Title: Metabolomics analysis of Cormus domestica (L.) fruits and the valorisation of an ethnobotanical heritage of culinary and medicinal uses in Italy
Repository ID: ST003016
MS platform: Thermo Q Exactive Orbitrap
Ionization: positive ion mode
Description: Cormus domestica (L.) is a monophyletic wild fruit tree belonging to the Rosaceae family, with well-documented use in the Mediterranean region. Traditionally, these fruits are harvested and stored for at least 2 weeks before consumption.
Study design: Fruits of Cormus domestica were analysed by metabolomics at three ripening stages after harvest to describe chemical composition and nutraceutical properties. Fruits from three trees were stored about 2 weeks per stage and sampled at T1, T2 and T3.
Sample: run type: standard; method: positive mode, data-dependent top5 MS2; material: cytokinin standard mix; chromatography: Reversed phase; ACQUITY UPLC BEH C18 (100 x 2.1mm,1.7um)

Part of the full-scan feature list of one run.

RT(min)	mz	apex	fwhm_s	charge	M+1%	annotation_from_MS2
0.04	97.028	2.1e6	238	-	-	C5H5O2+
0.23	102.970	4.2e6	5	-	-
0.30	102.970	4.2e6	4	-	-
0.30	172.992	1.9e6	162	-	-
0.38	149.002	1.7e7	4	1	3
0.38	125.039	1.5e7	4	-	-
0.38	111.023	1.3e7	4	-	-
0.38	116.986	8.6e6	7	1	8
0.38	121.007	8.6e6	4	-	-
0.38	139.018	6.8e6	4	-	-
0.38	84.960	5.7e6	24	-	-
0.38	167.013	4.2e6	4	-	-
0.38	153.034	3.5e6	4	-	-
0.38	93.013	3.2e6	4	-	-
0.38	181.029	1.8e6	4	-	-
0.40	102.970	3.0e7	3	-	-
0.40	134.996	1.8e7	3	-	-
0.40	120.981	1.4e7	3	-	-
0.40	182.902	1.1e7	2	-	-
0.40	148.976	7.4e6	3	-	-
0.40	130.965	6.5e6	3	-	-
0.40	149.012	5.6e6	3	-	-
0.40	119.019	5.6e6	4	1	8
0.40	125.986	5.0e6	4	-	-
0.40	162.991	4.2e6	3	-	-
0.40	133.034	3.0e6	4	-	-
0.40	105.003	2.5e6	4	1	15
0.40	143.997	2.5e6	3	-	-
0.40	160.960	1.7e6	340	-	-
0.44	90.977	2.5e6	3	-	-
0.44	192.992	2.3e6	3	-	-
0.45	203.053	4.0e7	3	1	6
0.45	205.068	5.6e6	3	-	-
0.45	140.068	3.8e6	5	-	-
0.45	219.026	2.7e6	3	-	-
0.47	118.086	7.5e6	257	1	5
0.47	85.028	3.3e6	235	-	-
0.47	74.096	2.4e6	4	-	-
0.47	180.086	1.7e6	97	-	-
0.48	152.047	2.0e6	3	-	-
0.49	102.128	2.4e7	3	1	7	C6H16N+
0.49	194.117	9.3e6	3	-	-	C11H16NO2+
0.49	178.123	8.0e6	3	-	-	C11H16NO+
0.49	104.963	3.2e6	245	-	-
0.49	136.062	2.7e6	2	-	-
0.49	136.112	1.6e6	4	-	-
0.51	122.096	1.8e7	4	1	8	C8H12N+
0.51	129.052	1.7e7	4	1	5
0.51	118.979	2.8e6	7	-	-
0.51	196.003	2.4e6	4	-	-
0.51	107.070	1.6e6	5	-	-
0.51	136.989	1.6e6	7	-	-
0.52	116.986	7.4e6	71	-	-
0.52	173.029	6.6e6	65	1	4
0.52	149.012	2.5e6	7	-	-
0.65	102.970	4.2e6	27	-	-
0.66	150.969	3.3e6	249	-	-
0.67	191.972	1.6e6	10	-	-
0.69	187.008	2.3e6	22	-	-
0.69	177.992	2.0e6	7	-	-
0.81	141.959	4.5e6	111	-	-
0.81	159.969	2.2e6	182	-	-
1.02	102.970	4.2e6	7	-	-
1.11	121.966	1.6e6	175	-	-
1.19	102.970	4.3e6	10	-	-
1.30	99.044	1.8e6	255	-	-
1.39	102.970	4.5e6	19	-	-
1.50	149.961	3.6e6	140	-	-
1.61	102.970	4.6e6	8	-	-
1.79	102.970	4.4e6	3	-	-
1.89	102.970	4.2e6	10	-	-
1.93	116.986	4.6e6	5	-	-
2.08	161.969	1.6e6	202	-	-
2.09	102.970	4.4e6	10	-	-
2.31	141.959	4.5e6	60	1	3
2.35	116.986	5.0e6	23	-	-
2.42	116.986	5.3e6	4	-	-
2.48	116.986	5.7e6	5	-	-
2.57	194.117	1.6e6	218	-	-	C11H16NO2+
2.61	102.128	3.9e6	139	-	-	C6H16N+
2.67	116.986	7.0e6	10	-	-
2.76	116.986	8.0e6	6	-	-
2.86	122.096	5.9e6	48	1	8
2.91	116.986	8.9e6	12	-	-
2.94	133.034	2.8e6	31	-	-
2.95	130.159	6.8e6	179	-	-
2.95	173.985	2.0e6	55	-	-
3.00	84.960	3.5e6	4	-	-
3.02	130.159	7.9e6	4	-	-
3.02	102.128	3.6e6	6	-	-
3.02	149.012	3.2e6	29	-	-
3.04	116.986	9.5e6	4	-	-
3.04	172.978	2.1e6	3	-	-
3.05	220.119	1.0e9	9	1	11	Zeatin, C10H13N5O [M+H]+
3.05	242.101	3.1e7	9	1	11
3.05	221.116	1.8e7	9	1	7
3.05	136.062	1.8e7	9	1	5
3.05	461.213	5.4e6	5	1	22
3.05	202.108	4.8e6	9	1	11	C10H12N5+
3.05	148.062	2.5e6	9	-	-
3.06	258.075	4.5e6	9	1	11
3.12	102.970	3.0e6	36	-	-
3.41	141.959	3.4e6	20	1	3
3.42	173.985	2.2e6	23	-	-
3.54	157.083	1.9e6	53	1	7
3.64	141.959	3.0e6	4	-	-
3.65	173.985	2.1e6	5	-	-
3.68	134.996	5.6e6	46	-	-
3.82	114.091	2.1e6	72	-	-	C6H12NO+
3.83	169.086	2.2e6	6	-	-
3.88	134.996	5.2e6	11	-	-
3.91	130.159	2.6e7	19	1	8
3.91	116.986	1.6e7	56	-	-
3.91	196.003	3.6e6	242	1	5
3.91	173.985	2.5e6	25	-	-
3.92	217.085	1.3e7	4	1	8
3.92	81.033	9.1e6	4	1	5	C5H5O+
3.92	141.958	2.7e6	6	-	-
3.94	216.088	7.1e8	4	1	11
3.94	238.070	1.5e7	4	1	10
3.94	148.062	6.4e6	4	1	7
3.94	254.044	4.3e6	4	1	9
4.04	116.986	1.5e7	10	-	-
4.05	141.958	2.6e6	7	-	-
4.09	352.162	2.7e8	3	1	16
4.09	374.143	1.4e7	4	1	17
4.09	140.068	3.0e6	241	1	5
4.09	220.119	2.2e6	3	-	-
4.09	725.298	2.1e6	3	-	-
4.09	136.062	2.0e6	3	-	-
4.10	248.114	2.4e6	3	-	-	C11H14N5O2+
4.17	173.985	2.2e6	7	-	-
4.24	116.986	1.6e7	9	-	-
4.24	173.985	2.3e6	4	-	-
4.28	171.099	2.1e6	33	1	7
4.31	116.986	1.7e7	4	-	-
4.34	141.959	2.8e6	17	-	-
4.34	173.985	2.3e6	11	-	-
4.42	116.986	1.7e7	8	-	-
4.42	134.996	5.6e6	20	-	-
4.47	129.052	7.5e6	386	-	-
4.49	145.049	2.9e6	38	-	-	C6H9O4+
4.57	173.985	2.4e6	10	-	-
4.58	141.959	2.7e6	5	-	-
4.60	207.099	5.2e6	19	1	11
4.61	136.989	2.6e6	370	-	-
4.61	167.107	1.7e6	20	-	-
4.64	209.115	1.2e7	20	1	11
4.64	123.117	8.5e6	20	1	10	C9H15+
4.64	107.085	3.7e6	20	1	8	C8H11+
4.64	169.122	3.1e6	20	1	11	C10H17O2+
4.64	151.112	2.4e6	21	1	11
4.65	116.986	1.8e7	13	-	-
4.66	134.996	5.9e6	25	-	-
4.66	215.125	4.2e6	20	1	9
4.66	393.209	1.7e6	4	-	-
4.66	388.254	1.7e6	4	-	-
4.68	421.168	1.7e6	4	1	18
4.70	116.986	1.8e7	7	-	-
4.70	141.959	2.5e6	10	-	-
4.70	173.985	2.4e6	7	-	-
4.77	173.985	2.3e6	4	-	-
4.85	116.986	2.0e7	10	-	-
4.91	141.959	2.2e6	8	-	-
4.92	239.089	1.8e6	15	1	12	C10H16NaO5+
4.95	141.959	2.4e6	12	-	-
4.95	465.194	1.6e6	3	-	-
4.99	116.986	1.9e7	3	-	-
4.99	210.110	3.3e6	3	-	-
4.99	170.117	3.0e6	3	-	-	C9H16NO2+
5.00	134.996	5.8e6	16	-	-
5.02	145.049	2.6e6	163	-	-	C6H9O4+
5.03	173.985	2.6e6	23	-	-
5.03	162.991	1.7e6	241	-	-
5.10	241.068	6.8e7	11	1	10	C9H14O6 [M+Na]+
5.10	159.065	3.1e7	11	1	8
5.10	236.113	2.3e7	10	1	9
5.10	264.144	5.4e6	11	1	13
5.10	257.042	4.2e6	11	-	-
5.15	141.958	2.6e6	3	-	-
5.18	509.220	1.9e6	3	-	-
5.21	141.959	2.4e6	4	-	-
5.22	116.986	2.2e7	17	-	-
5.22	173.985	2.5e6	21	-	-
5.34	116.986	2.2e7	7	-	-
5.38	141.958	2.4e6	10	-	-
5.52	260.186	1.6e6	10	-	-
5.53	237.110	4.3e6	17	-	-
5.56	141.958	2.4e6	3	-	-
5.63	173.985	2.8e6	9	-	-
5.63	141.958	2.4e6	8	-	-
5.67	116.986	2.4e7	9	-	-
5.67	229.141	6.4e6	11	1	11
5.68	338.147	1.7e6	3	-	-
5.75	141.958	2.0e6	3	-	-
5.76	195.099	2.8e6	10	1	10
5.78	239.125	2.1e6	7	1	12	C11H20NaO4+
5.79	109.101	1.8e6	31	1	8
5.83	185.115	1.8e7	9	1	9
5.85	273.167	3.9e6	9	1	13
5.85	173.985	2.9e6	14	-	-
5.87	163.133	5.0e6	10	1	9
5.93	257.136	3.1e6	7	1	12
5.94	123.117	1.4e7	13	1	10	C9H15+
5.94	107.085	5.1e6	14	1	9	C8H11+
5.94	169.122	4.8e6	13	1	11	C10H17O2+
5.94	151.112	4.2e6	11	1	12
5.95	223.130	1.8e7	12	1	11
5.97	172.206	5.7e6	7	1	11
6.01	171.149	1.9e6	10	1	9
6.02	242.284	3.0e6	4	1	17	Tetrabutylammonium, C16H36N [M]+
6.16	141.958	2.5e6	7	-	-
6.20	235.130	2.8e6	5	1	13
6.20	267.120	2.5e6	4	1	10
6.20	126.981	2.4e6	295	-	-
6.20	251.125	2.2e6	7	1	13	C12H20NaO4+
6.20	167.107	2.0e6	6	-	-
6.21	257.136	5.6e6	4	1	11
6.23	211.094	5.2e6	6	1	10
6.27	125.986	2.4e6	49	-	-
6.29	116.986	2.8e7	34	-	-
6.29	141.958	2.6e6	10	-	-
6.31	241.104	1.9e6	4	-	-
6.32	191.143	3.0e6	11	1	15	C13H19O+
6.33	217.120	5.2e6	6	1	12
6.33	177.127	4.7e6	6	1	14
6.33	159.117	4.6e6	6	1	13
6.33	235.094	3.4e6	4	-	-
6.33	213.112	1.7e6	3	-	-	C11H17O4+
6.37	149.012	2.7e7	99	-	-
6.37	134.996	6.4e6	80	-	-
6.37	125.986	2.6e6	7	-	-
6.39	116.986	2.9e7	12	-	-
6.40	209.078	2.1e6	7	1	10
6.46	141.958	2.9e6	13	-	-
6.46	125.986	2.7e6	7	-	-
6.47	211.094	2.8e6	5	1	10
6.59	116.986	2.9e7	3	-	-
6.63	125.986	3.0e6	11	-	-
6.65	116.986	3.0e7	7	-	-
6.65	299.110	3.2e6	4	-	-
6.65	353.145	2.1e6	3	1	26	Benzyltriphenylphosphonium, C25H22P [M]+
6.67	197.115	1.7e6	5	-	-
6.69	207.135	1.6e6	4	-	-
6.74	331.209	1.8e6	8	1	15
6.78	207.135	2.5e6	4	-	-
6.80	125.986	3.5e6	10	-	-
6.81	367.136	4.7e6	3	1	18
6.81	195.099	3.5e6	5	1	10
6.82	116.986	3.2e7	7	-	-
6.82	155.107	2.5e6	6	1	9	C9H15O2+
6.85	149.012	3.0e7	17	-	-
6.85	134.996	6.6e6	20	-	-
6.90	125.986	3.4e6	4	-	-
6.95	277.141	1.7e6	5	-	-
6.97	134.996	6.4e6	8	-	-
7.03	116.986	3.2e7	12	-	-
7.03	87.044	1.8e7	2	1	7
7.04	227.125	3.2e8	4	1	11
7.04	205.144	7.2e7	4	1	11
7.04	222.170	2.0e7	4	1	10
7.04	250.201	1.3e7	4	1	13
7.04	243.099	4.5e6	4	1	11
7.04	236.185	1.9e6	4	-	-
7.04	234.170	1.8e6	4	-	-
7.05	87.044	3.0e7	3	1	4
7.05	289.096	3.1e6	4	-	-
7.05	233.091	1.7e6	7	-	-
7.16	183.086	3.3e6	404	-	-	C6H15O6+
7.16	236.071	2.5e6	5	1	10
7.18	116.986	3.2e7	6	-	-
7.18	244.206	4.7e6	4	1	20	C17H26N+
7.22	279.157	2.6e6	4	1	15	C14H24NaO4+
7.23	116.986	3.5e7	8	-	-
7.23	225.110	1.3e7	4	1	10
7.23	217.143	5.1e6	4	1	11
7.23	203.128	3.4e6	4	1	10
7.23	141.959	3.2e6	57	-	-
7.30	125.986	4.1e6	28	-	-
7.31	241.141	4.2e6	4	1	12
7.31	187.133	1.8e6	5	-	-	C10H19O3+
7.32	209.115	3.1e6	7	1	10
7.45	213.146	5.1e7	4	1	11
7.45	191.164	5.8e6	4	1	10
7.45	236.222	1.7e6	4	-	-
7.46	179.104	2.2e6	3	-	-
7.47	251.125	2.7e6	4	1	12
7.49	125.986	4.5e6	7	-	-
7.50	255.156	1.9e6	6	1	13
7.56	241.141	2.5e6	5	1	12
7.57	199.130	1.7e6	6	-	-
7.58	245.078	1.2e7	3	1	12
7.58	149.023	4.0e6	4	1	8
7.58	177.054	3.9e6	3	1	11
7.58	223.096	2.6e6	4	1	12
7.64	395.168	1.9e6	4	-	-
7.65	116.986	3.6e7	19	-	-
7.72	158.154	3.6e7	4	1	9
7.72	180.136	1.5e7	4	1	9
7.77	241.141	1.9e6	9	-	-
7.79	223.169	1.8e6	5	-	-	C14H23O2+
7.81	539.210	2.3e6	3	-	-
7.84	116.986	3.7e7	13	-	-
7.84	277.141	1.8e6	4	-	-
7.85	278.028	2.4e6	4	-	-
7.85	256.046	1.9e6	4	-	-	C11H14NO2S2+
7.91	244.191	1.9e6	4	-	-	C13H26NO3+
7.91	266.173	1.8e6	4	-	-
7.94	125.986	5.0e6	27	-	-
7.95	134.996	6.7e6	59	-	-
7.96	262.033	3.8e6	3	1	12
7.98	282.204	7.5e6	4	1	14
7.98	250.178	6.4e6	4	1	13
7.98	228.196	4.7e6	4	1	14	C13H26NO2+
7.98	141.959	4.1e6	123	1	4
7.98	127.979	2.2e6	228	-	-
7.99	279.093	6.3e6	5	1	20
7.99	301.075	4.4e6	3	1	18
8.00	149.012	3.8e7	68	-	-
8.04	248.105	3.2e6	3	1	18
8.04	226.122	3.2e6	3	-	-
8.06	116.986	4.1e7	3	-	-
8.06	172.170	1.2e7	3	1	10	C10H22NO+
8.06	194.151	3.7e6	3	-	-
8.06	145.049	1.7e6	160	-	-
8.07	125.986	5.1e6	44	-	-
8.08	134.996	6.9e6	11	-	-
8.08	239.125	6.8e6	4	1	12
8.08	217.143	2.5e6	5	1	15
8.10	247.167	2.0e6	5	1	17
8.11	261.146	2.3e6	4	1	17
8.11	245.151	2.2e6	7	1	15
8.13	116.986	4.1e7	7	-	-
8.14	291.157	1.9e6	4	-	-
8.18	308.186	1.8e6	3	-	-	C17H26NO4+
8.18	330.168	1.7e6	3	-	-
8.21	271.188	8.3e6	4	1	14
8.23	348.990	1.8e6	5	-	-
8.25	255.157	7.8e6	4	1	12
8.26	317.136	4.8e6	4	1	16
8.27	237.146	2.0e6	5	-	-
8.29	172.169	2.7e6	4	1	11
8.30	259.094	2.7e6	4	1	15
8.33	116.986	4.1e7	9	-	-
8.33	275.162	4.4e6	4	1	19
8.33	253.180	2.4e6	4	1	15	C15H25O3+
8.33	263.125	1.6e6	4	-	-
8.37	299.183	2.1e6	3	-	-
8.38	116.986	4.1e7	3	-	-
8.40	249.183	1.8e7	4	1	14
8.40	227.200	1.0e7	4	1	15	C14H27O2+
8.40	255.157	7.2e6	4	1	12
8.40	173.985	5.7e6	206	-	-
8.45	249.146	7.3e6	4	1	14
8.46	227.164	2.3e6	4	-	-	C13H23O3+
8.51	253.141	8.9e6	4	1	13	C12H22NaO4+
8.51	143.107	4.2e6	4	-	-
8.51	317.172	2.5e6	4	-	-
8.52	195.102	1.9e6	3	-	-
8.56	149.012	4.8e7	34	-	-
8.56	245.115	8.9e6	4	1	15
8.56	118.979	6.7e6	449	-	-
8.57	116.986	4.4e7	11	-	-
8.57	105.033	2.5e6	4	-	-
8.60	341.157	6.0e6	4	1	18	C15H26NaO7+
8.64	116.986	4.6e7	4	-	-
8.64	253.141	6.4e6	4	1	13
8.64	231.159	2.4e6	4	-	-
8.65	129.127	2.4e6	3	-	-
8.67	239.162	4.5e7	5	1	13
8.68	199.169	3.6e6	4	1	14	C12H23O2+
8.68	111.117	2.9e6	4	-	-	C8H15+
8.73	214.253	1.1e7	4	1	15
8.73	177.981	1.9e6	282	-	-
8.78	125.986	4.7e6	7	-	-
8.79	116.986	4.7e7	11	-	-
8.80	200.237	1.1e7	3	1	13	C13H30N+
8.86	230.248	3.4e6	4	1	14
8.88	296.220	3.4e6	4	1	15
8.88	186.185	1.8e6	3	-	-
8.94	116.986	4.8e7	8	-	-
8.95	125.986	4.4e6	8	-	-
8.95	249.182	3.8e6	4	-	-
8.97	299.162	3.9e6	3	-	-
8.99	354.285	3.7e6	3	-	-	C17H40NO6+
9.01	359.240	4.5e6	4	1	17
9.05	249.182	4.2e6	4	1	14
9.06	116.986	4.8e7	7	-	-
9.07	304.300	1.4e7	4	1	22	C21H38N [M]+
9.11	125.986	4.6e6	11	-	-
9.11	325.198	2.7e6	4	1	16
9.15	235.169	1.9e6	4	-	-
9.17	365.136	2.2e6	3	-	-
9.18	299.162	2.9e6	4	-	-
9.18	277.180	2.4e6	4	-	-
9.25	149.012	5.8e7	41	-	-
9.25	133.035	1.9e7	194	-	-
9.25	365.277	6.0e6	4	1	20	C19H38N2O3 [M+Na]+
9.25	343.295	4.4e6	3	-	-	Lauramidopropyl betaine, C19H38N2O3 [M+H]+
9.29	267.157	1.8e6	4	1	15
